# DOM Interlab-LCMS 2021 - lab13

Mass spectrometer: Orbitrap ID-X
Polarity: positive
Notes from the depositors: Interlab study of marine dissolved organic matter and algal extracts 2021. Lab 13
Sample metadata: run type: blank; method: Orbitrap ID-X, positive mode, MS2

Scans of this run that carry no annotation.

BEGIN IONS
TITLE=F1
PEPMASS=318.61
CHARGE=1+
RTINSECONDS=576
61.46 6
61.88 6
69.52 6
77.89 6
80.91 6
88.16 8
89.17 5
89.36 6
91.91 6
102.19 7
103.80 6
109.65 6
149.85 6
159.83 7
166.25 7
170.10 7
173.54 16
173.55 15
256.52 57
272.76 6
318.62 100
END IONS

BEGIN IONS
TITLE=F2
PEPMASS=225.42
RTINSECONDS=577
60.14 4
61.10 12
79.13 5
83.17 10
85.04 51
93.16 12
94.17 16
100.21 30
103.07 6
114.08 9
117.09 15
118.10 43
122.19 7
126.11 11
140.13 13
141.14 27
143.26 8
144.10 4
144.14 21
162.13 18
162.17 25
166.22 12
173.54 4
180.20 5
185.17 15
185.21 18
225.35 39
225.42 100
END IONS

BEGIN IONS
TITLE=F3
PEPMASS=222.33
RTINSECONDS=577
55.00 3
58.12 53
59.13 6
66.10 3
73.33 3
73.58 3
76.04 3
79.37 3
91.14 23
97.07 4
112.08 21
113.08 5
118.16 9
119.17 41
135.18 25
140.06 7
140.10 14
141.10 4
146.82 4
146.85 3
156.95 3
158.13 5
163.20 24
173.55 5
178.30 37
212.82 3
222.33 100
222.37 3
END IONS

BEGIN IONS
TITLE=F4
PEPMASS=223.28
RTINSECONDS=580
57.00 9
58.12 18
60.56 7
73.01 14
79.13 7
91.14 9
92.15 7
93.16 17
113.08 25
114.08 100
120.17 10
121.18 12
132.10 39
141.10 19
142.10 38
155.14 44
156.13 12
159.13 18
160.13 56
165.22 8
173.54 12
173.55 13
179.17 14
179.30 9
182.17 12
183.17 39
201.17 16
223.34 30
END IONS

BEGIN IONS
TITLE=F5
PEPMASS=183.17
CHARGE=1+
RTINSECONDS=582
57.00 14
59.99 30
61.33 4
62.37 4
67.68 6
73.01 23
79.25 4
85.13 4
85.49 5
91.04 8
93.44 5
101.06 6
114.08 100
119.09 85
123.20 7
132.10 40
137.23 6
141.42 6
142.10 13
142.12 82
155.14 54
160.13 21
173.54 50
183.17 11
183.19 7
183.37 10
END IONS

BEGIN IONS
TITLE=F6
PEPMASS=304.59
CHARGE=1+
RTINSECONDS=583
58.12 5
70.82 5
71.16 20
74.13 13
85.19 9
86.29 6
89.81 5
92.48 5
113.17 6
121.76 5
122.20 41
133.72 5
139.72 5
173.54 8
173.55 17
227.12 5
235.74 7
304.59 100
END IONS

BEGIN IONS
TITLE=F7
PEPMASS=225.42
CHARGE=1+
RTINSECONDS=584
55.11 21
56.11 8
61.10 63
62.10 4
83.17 39
84.17 29
85.04 69
100.21 100
101.22 93
103.07 8
117.09 16
118.10 37
121.10 4
126.11 12
140.13 18
141.14 26
143.26 31
144.10 6
144.14 22
144.26 37
162.13 14
162.17 29
167.18 4
173.54 7
180.20 5
185.17 14
185.21 25
END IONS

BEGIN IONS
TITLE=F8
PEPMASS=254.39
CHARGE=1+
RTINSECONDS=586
83.14 5
85.04 27
103.07 3
126.11 14
144.14 10
162.17 3
167.18 8
173.54 11
198.28 100
254.40 42
254.50 10
END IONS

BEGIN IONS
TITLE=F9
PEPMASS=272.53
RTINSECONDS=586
57.13 4
86.15 7
100.17 17
136.32 3
173.55 5
254.50 100
272.53 29
END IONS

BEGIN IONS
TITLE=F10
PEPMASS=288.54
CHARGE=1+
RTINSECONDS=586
57.13 9
66.17 5
74.13 5
75.12 5
78.21 5
102.16 18
108.10 6
112.10 5
116.19 56
140.75 6
159.89 6
173.54 10
173.55 14
238.48 6
247.42 41
288.49 10
288.54 100
288.58 14
END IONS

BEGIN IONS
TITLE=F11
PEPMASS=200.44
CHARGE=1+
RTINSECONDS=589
55.99 46
57.13 10
57.36 6
59.28 6
73.01 10
74.17 7
88.99 5
91.04 17
95.18 6
97.06 25
104.76 5
108.06 15
114.08 6
115.09 100
118.08 16
123.80 5
129.08 9
132.10 6
136.08 43
138.12 22
146.85 5
154.11 10
159.12 34
159.31 9
173.54 10
177.15 6
200.38 7
200.44 69
END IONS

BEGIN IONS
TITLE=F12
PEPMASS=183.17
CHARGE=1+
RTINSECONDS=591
57.00 17
59.57 4
59.99 23
72.92 4
73.01 12
75.48 4
75.86 4
89.70 4
90.84 4
91.04 5
98.07 6
101.06 20
106.71 4
114.08 100
119.09 82
123.20 9
128.22 4
130.62 4
132.10 16
137.15 4
142.10 20
142.12 46
155.14 11
160.13 6
164.80 4
167.10 4
173.54 9
183.37 9
END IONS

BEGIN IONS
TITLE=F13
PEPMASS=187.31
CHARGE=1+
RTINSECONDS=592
55.11 19
55.27 3
58.37 3
61.86 4
64.72 3
78.12 4
83.17 24
88.11 100
90.71 3
97.26 4
98.87 3
120.09 5
146.20 4
173.54 8
187.31 42
END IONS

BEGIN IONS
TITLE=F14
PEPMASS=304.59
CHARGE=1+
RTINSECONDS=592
58.12 13
62.61 4
66.56 4
71.16 10
74.13 25
75.80 4
85.19 5
103.19 4
113.17 8
122.20 50
127.27 4
143.15 4
173.21 4
173.54 20
304.59 100
END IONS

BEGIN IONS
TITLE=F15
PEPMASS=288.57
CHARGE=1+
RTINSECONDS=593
57.13 10
59.26 4
60.58 5
61.20 5
66.07 4
70.13 9
71.55 5
85.19 5
88.16 17
88.29 5
106.19 28
171.31 6
173.54 22
209.33 5
227.43 10
258.74 5
288.54 23
288.58 100
END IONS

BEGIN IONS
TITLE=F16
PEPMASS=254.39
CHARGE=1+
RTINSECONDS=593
85.04 36
87.13 3
91.12 6
99.56 3
103.07 8
108.16 4
126.11 9
144.14 12
156.21 4
167.18 13
173.54 11
198.28 100
211.19 3
254.40 47
END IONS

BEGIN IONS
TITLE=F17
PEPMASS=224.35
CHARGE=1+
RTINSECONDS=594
57.00 4
58.12 14
60.14 8
73.01 5
79.13 18
91.04 2
91.14 11
93.16 58
95.14 5
105.15 2
114.08 47
119.17 6
121.18 26
132.11 20
142.10 16
155.14 23
156.13 4
160.13 21
165.22 42
178.13 2
179.17 3
183.17 17
201.17 5
224.35 100
END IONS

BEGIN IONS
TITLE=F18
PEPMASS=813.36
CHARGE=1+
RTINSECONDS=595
89.26 6
89.32 5
92.55 6
101.66 6
104.36 7
109.93 8
113.04 7
127.50 9
127.63 9
138.73 8
141.92 9
156.51 9
169.16 9
173.54 30
173.55 38
215.55 10
221.22 11
230.04 12
313.58 100
314.59 16
539.82 23
552.05 35
553.05 26
571.49 15
END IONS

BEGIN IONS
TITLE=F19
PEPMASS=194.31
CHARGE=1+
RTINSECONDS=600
58.12 26
71.01 3
71.03 6
102.12 6
107.16 16
112.08 6
112.10 4
112.12 4
130.15 13
135.18 100
149.21 4
153.18 4
173.54 6
194.31 83
END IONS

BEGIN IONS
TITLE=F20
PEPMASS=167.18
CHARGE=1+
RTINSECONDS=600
57.02 9
85.04 100
103.07 17
121.10 6
126.11 23
144.14 13
167.18 7
END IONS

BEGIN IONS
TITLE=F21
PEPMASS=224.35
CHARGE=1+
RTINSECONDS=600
57.00 6
58.12 13
60.14 8
73.01 4
79.13 18
91.04 3
91.14 11
93.16 61
95.14 4
98.07 6
105.15 2
114.08 66
115.06 2
119.17 5
121.18 25
132.10 10
138.10 4
142.10 34
155.14 7
156.13 3
160.13 13
165.22 39
178.13 3
183.17 6
201.17 2
224.35 100
224.42 2
END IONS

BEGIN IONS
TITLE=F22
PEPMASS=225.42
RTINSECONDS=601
55.11 6
58.12 4
61.10 14
79.13 5
83.17 14
85.04 34
93.16 9
94.17 10
100.21 39
103.07 6
114.08 8
117.09 12
118.10 39
122.19 5
126.11 6
140.13 15
141.14 25
143.26 16
144.14 12
155.14 4
162.13 16
162.17 13
166.22 9
180.20 4
185.17 14
185.21 11
225.35 28
225.42 100
END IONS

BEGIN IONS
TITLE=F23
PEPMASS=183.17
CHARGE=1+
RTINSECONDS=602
51.64 4
55.50 4
57.00 17
58.11 4
59.99 16
67.23 3
73.01 14
75.10 3
75.78 4
86.17 4
91.04 9
97.28 4
98.07 7
101.06 24
111.33 4
114.08 100
116.16 4
119.09 70
123.20 5
132.10 13
142.10 15
142.12 35
155.14 9
160.13 7
173.54 8
173.55 5
183.28 4
END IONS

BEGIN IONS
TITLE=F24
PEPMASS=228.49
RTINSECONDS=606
55.36 4
55.99 6
57.13 4
60.14 8
69.14 5
75.11 4
76.12 4
86.33 4
95.18 16
109.21 8
115.09 7
119.09 12
120.09 30
126.14 6
133.23 5
142.12 11
143.13 31
164.10 8
164.13 7
164.46 4
173.54 11
175.32 9
182.13 9
187.14 8
187.17 12
188.85 4
228.21 4
228.49 100
END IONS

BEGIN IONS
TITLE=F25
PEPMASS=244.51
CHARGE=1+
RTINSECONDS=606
57.13 11
59.82 5
60.61 5
62.12 8
67.94 6
83.54 5
119.74 6
127.06 7
149.32 6
161.49 5
173.54 8
173.55 9
180.17 16
186.98 6
226.48 10
244.51 100
END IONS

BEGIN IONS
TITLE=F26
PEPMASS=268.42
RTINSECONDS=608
55.11 4
73.30 4
74.21 4
76.19 4
91.12 5
91.76 4
92.33 4
115.73 4
122.44 4
131.45 4
131.94 3
139.68 4
140.79 4
158.21 5
170.22 8
173.54 19
183.51 4
212.31 100
216.93 3
218.09 4
226.36 4
239.17 4
259.16 4
263.22 3
268.42 59
END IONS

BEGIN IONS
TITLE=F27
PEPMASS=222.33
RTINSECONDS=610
55.00 5
57.84 3
58.12 48
59.13 5
60.14 5
65.81 4
69.06 3
91.14 28
101.04 3
107.16 5
111.24 3
112.08 23
112.17 3
113.08 6
118.16 8
119.17 37
135.18 28
140.10 14
141.10 5
158.13 4
163.20 24
163.24 4
173.54 6
178.30 36
217.42 3
222.33 100
222.37 7
END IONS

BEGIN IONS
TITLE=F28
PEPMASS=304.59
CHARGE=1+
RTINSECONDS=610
58.12 4
74.13 6
77.10 2
78.85 2
85.89 2
88.16 5
113.17 13
118.20 3
122.20 6
128.98 2
156.43 2
169.45 2
173.54 10
178.40 2
185.72 2
233.75 2
256.52 42
257.19 2
286.56 3
287.85 2
304.59 100
304.61 3
END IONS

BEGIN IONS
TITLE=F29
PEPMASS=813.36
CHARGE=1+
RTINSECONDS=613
97.19 3
97.29 4
108.84 3
109.93 4
110.21 3
122.40 4
153.53 4
173.54 58
179.44 5
185.59 5
186.09 5
191.43 5
239.47 8
244.28 5
313.58 100
314.59 27
465.71 6
516.03 5
539.82 13
540.83 9
552.05 33
553.05 28
599.47 6
760.24 6
761.50 8
END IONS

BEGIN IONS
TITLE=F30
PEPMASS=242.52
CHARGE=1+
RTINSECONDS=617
63.05 3
64.12 2
69.50 2
70.20 2
74.17 10
86.49 3
95.18 5
102.04 3
104.56 3
116.09 4
132.10 12
160.13 12
173.54 7
178.16 3
226.30 3
242.52 100
END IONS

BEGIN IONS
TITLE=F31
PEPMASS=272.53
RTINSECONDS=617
57.13 6
57.19 2
58.12 15
58.19 2
58.39 2
63.91 2
64.71 2
71.16 4
85.11 2
96.59 2
104.17 17
109.21 2
173.55 7
196.79 2
208.09 2
216.82 2
224.13 2
231.48 7
231.94 2
239.37 2
272.53 100
END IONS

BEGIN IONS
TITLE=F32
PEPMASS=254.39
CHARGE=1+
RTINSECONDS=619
85.04 19
91.12 8
103.07 7
121.10 3
122.79 3
126.11 10
144.14 14
167.18 7
173.54 9
198.28 100
200.46 3
254.40 44
END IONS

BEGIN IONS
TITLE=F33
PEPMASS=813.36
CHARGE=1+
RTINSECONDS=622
95.18 6
105.52 6
124.21 6
131.55 7
138.30 6
147.66 7
148.30 6
173.54 35
173.55 67
174.32 7
183.62 7
192.03 8
203.83 7
208.22 7
235.82 8
239.47 13
250.79 7
255.35 7
258.05 8
277.13 8
313.58 100
314.59 33
443.70 8
539.82 22
540.83 11
552.05 41
553.05 37
795.31 9
END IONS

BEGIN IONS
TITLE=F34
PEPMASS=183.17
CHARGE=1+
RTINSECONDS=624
55.11 7
57.00 10
59.99 21
73.01 15
73.01 7
76.50 5
101.21 7
110.82 7
114.08 68
115.00 6
119.09 76
123.04 7
131.38 6
132.10 22
140.13 7
142.10 7
142.12 100
155.14 36
160.13 12
173.54 22
173.55 18
183.17 9
183.32 9
183.37 21
END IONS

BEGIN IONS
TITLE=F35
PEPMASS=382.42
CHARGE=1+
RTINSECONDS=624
69.07 5
81.99 6
86.80 5
86.84 5
87.92 5
97.16 9
101.71 7
101.86 5
115.19 18
115.97 6
119.51 5
157.40 5
173.54 14
340.58 6
359.38 100
360.39 22
369.39 7
382.42 35
END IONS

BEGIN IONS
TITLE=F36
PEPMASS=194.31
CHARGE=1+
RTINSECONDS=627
52.77 3
54.47 3
58.12 18
71.01 4
71.03 4
71.88 3
74.44 3
96.07 3
107.16 12
112.08 9
112.10 7
117.77 3
121.73 3
130.11 5
130.15 8
135.18 85
146.25 3
149.21 4
153.15 7
153.18 10
173.55 18
176.25 5
181.96 3
194.25 3
194.27 3
194.31 100
END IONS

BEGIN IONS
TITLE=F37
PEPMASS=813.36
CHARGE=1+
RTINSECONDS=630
96.92 4
116.44 5
121.93 5
129.13 4
135.31 5
147.16 5
153.30 5
161.79 6
173.54 72
174.33 7
185.93 5
239.47 11
252.23 7
265.59 6
303.65 7
313.58 100
314.59 39
327.46 7
327.70 6
331.45 7
365.21 6
401.58 7
526.82 7
539.82 17
540.83 8
552.05 39
553.05 39
641.34 6
END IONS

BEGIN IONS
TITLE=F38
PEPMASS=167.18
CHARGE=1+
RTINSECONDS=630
57.02 10
58.61 3
62.25 3
62.83 3
65.90 3
66.94 3
78.96 3
85.04 100
103.07 14
107.19 3
116.43 4
117.02 4
121.10 5
126.11 18
126.18 4
144.14 15
167.18 8
167.25 5
END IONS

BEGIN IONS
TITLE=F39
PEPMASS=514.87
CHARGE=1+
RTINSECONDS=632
74.61 5
89.15 8
104.03 5
122.83 5
131.77 4
135.19 4
149.85 4
151.58 4
171.31 100
172.31 13
173.54 20
173.55 15
175.13 4
176.31 4
204.45 5
229.97 4
290.40 5
302.89 4
326.88 5
403.06 4
426.29 5
437.23 5
END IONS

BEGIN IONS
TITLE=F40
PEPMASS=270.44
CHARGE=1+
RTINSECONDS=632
158.21 100
173.54 10
214.32 53
270.44 96
END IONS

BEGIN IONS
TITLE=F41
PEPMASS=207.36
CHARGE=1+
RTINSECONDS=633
85.04 100
89.15 5
103.07 14
121.10 6
126.11 30
144.14 23
162.17 6
167.18 20
185.21 4
END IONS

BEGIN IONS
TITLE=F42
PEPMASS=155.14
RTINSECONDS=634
51.52 4
55.11 12
61.24 4
73.01 18
73.15 38
74.79 4
91.04 5
98.85 4
107.92 4
111.89 4
114.08 11
114.18 5
114.20 20
114.24 4
132.80 4
155.31 100
END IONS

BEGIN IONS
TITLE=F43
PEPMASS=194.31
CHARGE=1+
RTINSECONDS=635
58.12 25
64.69 3
71.01 3
71.03 4
86.95 3
87.02 3
89.46 3
102.12 4
107.16 9
112.08 9
112.10 7
130.15 8
135.18 94
138.21 3
153.18 3
173.55 6
194.31 100
END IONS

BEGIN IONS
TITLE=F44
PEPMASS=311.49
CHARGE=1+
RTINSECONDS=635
81.15 5
87.63 5
99.06 5
122.40 4
125.94 5
127.56 5
135.18 11
139.10 4
149.18 4
153.21 8
161.26 15
163.92 4
173.54 16
191.30 10
209.32 100
237.35 74
238.35 5
255.38 21
264.31 5
270.55 8
293.46 9
311.47 11
311.49 14
END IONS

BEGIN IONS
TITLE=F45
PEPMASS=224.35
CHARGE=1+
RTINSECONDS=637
57.00 5
58.12 12
60.14 7
73.01 7
79.13 17
91.04 2
91.14 10
93.16 64
95.14 6
114.08 67
119.17 4
121.18 26
132.10 26
142.10 24
155.14 48
156.13 8
160.13 26
165.22 40
173.54 2
173.55 13
178.13 4
179.17 6
183.17 41
201.17 6
224.21 2
224.35 100
END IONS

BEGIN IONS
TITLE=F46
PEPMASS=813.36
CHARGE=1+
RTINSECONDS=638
95.18 3
119.56 3
146.85 5
156.38 3
159.80 3
173.53 3
173.54 25
173.56 4
176.73 4
182.07 3
191.12 4
223.06 3
226.89 4
239.47 5
253.40 4
290.22 4
294.62 4
296.33 4
313.58 100
313.96 4
314.59 29
419.96 4
465.71 7
539.82 17
540.83 12
552.05 39
553.05 22
END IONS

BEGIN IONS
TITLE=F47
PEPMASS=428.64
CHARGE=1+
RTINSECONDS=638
65.98 2
67.80 2
88.25 2
97.94 2
106.61 2
127.06 2
130.17 2
140.76 2
173.54 17
198.02 2
228.15 2
258.12 2
261.77 2
273.32 3
287.41 2
288.36 4
289.37 3
316.41 3
372.53 18
373.53 4
428.61 3
428.64 100
END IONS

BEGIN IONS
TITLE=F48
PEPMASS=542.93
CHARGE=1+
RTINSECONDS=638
74.16 6
89.15 17
101.16 100
102.16 8
104.55 5
108.20 5
111.08 5
114.84 5
114.93 6
118.04 6
125.04 7
129.34 6
133.22 19
140.27 6
145.07 6
146.85 7
173.54 28
182.17 6
188.48 5
218.92 6
327.53 22
328.53 6
416.29 6
453.06 6
523.81 7
END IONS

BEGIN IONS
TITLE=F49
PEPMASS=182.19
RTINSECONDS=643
50.23 3
57.99 5
82.55 4
87.60 4
95.15 3
106.96 4
117.09 26
140.13 71
141.13 5
141.14 17
141.25 7
167.15 44
170.47 4
170.81 4
173.54 10
173.55 19
182.19 100
182.33 5
182.37 9
END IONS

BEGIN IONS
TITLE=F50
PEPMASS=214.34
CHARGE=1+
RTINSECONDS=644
54.97 5
57.13 29
59.43 5
59.56 6
60.90 5
63.70 5
63.75 5
64.92 6
70.37 5
71.16 17
75.35 5
76.80 6
90.99 7
95.20 6
102.10 100
102.80 5
105.71 5
116.78 5
132.06 10
150.09 17
168.16 6
173.13 23
173.17 8
173.54 27
214.34 33
214.47 39
END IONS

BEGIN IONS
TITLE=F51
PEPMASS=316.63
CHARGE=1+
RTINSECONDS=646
59.02 4
64.92 5
70.13 6
71.16 7
85.19 4
88.16 18
100.09 6
106.19 22
118.21 4
126.72 4
173.55 15
176.11 4
237.27 4
249.34 4
255.48 5
316.60 6
316.63 100
END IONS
